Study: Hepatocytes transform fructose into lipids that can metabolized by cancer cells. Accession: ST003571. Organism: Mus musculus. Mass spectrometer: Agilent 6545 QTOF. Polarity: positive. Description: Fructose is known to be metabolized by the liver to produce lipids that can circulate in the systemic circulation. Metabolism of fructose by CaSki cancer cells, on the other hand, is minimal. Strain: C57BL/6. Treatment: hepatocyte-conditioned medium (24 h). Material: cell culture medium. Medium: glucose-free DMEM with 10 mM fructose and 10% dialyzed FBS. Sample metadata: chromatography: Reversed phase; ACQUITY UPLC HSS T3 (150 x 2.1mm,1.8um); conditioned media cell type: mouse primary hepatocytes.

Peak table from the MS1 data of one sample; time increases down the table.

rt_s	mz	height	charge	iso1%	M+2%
1176	304.3	2.7e2	-	-	-
1178	892.5	3.5e2	-	-	-
1178	164.9	3.4e2	-	-	-
1182	470.4	2.7e2	-	-	-
1183	722.5	3.2e2	-	-	-
1185	864.5	2.4e2	-	-	-
1186	264.9	4.4e2	-	-	-
1186	164.9	3.2e2	-	-	-
1187	159.0	3.8e2	-	-	-
1188	716.4	4.0e2	-	-	-
1189	892.5	3.9e2	-	-	-
1189	936.6	3.0e2	-	-	-
1191	617.5	4.9e2	-	-	-
1192	529.5	4.2e2	-	-	-
1193	596.5	4.6e2	-	-	-
1193	484.4	3.8e2	-	-	-
1194	686.2	4.9e2	-	-	-
1194	620.6	5.1e2	-	-	-
1194	704.5	4.2e2	-	-	-
1195	748.5	3.2e2	-	-	-
1196	159.0	3.5e2	-	-	-
1198	590.5	3.1e2	-	-	-
1198	264.9	3.4e2	-	-	-
1200	664.5	3.3e2	-	-	-
1201	618.6	5.4e2	-	-	-
1201	604.6	3.4e2	-	-	-
1201	892.5	4.6e2	-	-	-
1201	766.6	3.3e2	-	-	-
1202	748.5	3.5e2	-	-	-
1204	792.6	3.0e2	-	-	-
1204	501.4	2.8e2	-	-	-
1205	159.0	3.5e2	-	-	-
1205	563.4	5.6e2	-	-	-
1206	338.3	4.6e2	-	-	-
1212	243.9	2.6e2	-	-	-
1216	284.3	3.4e2	-	-	-
1217	936.6	3.7e2	-	-	-
1218	716.4	3.2e2	-	-	-
1219	304.3	3.5e2	-	-	-
1220	264.9	3.8e2	-	-	-
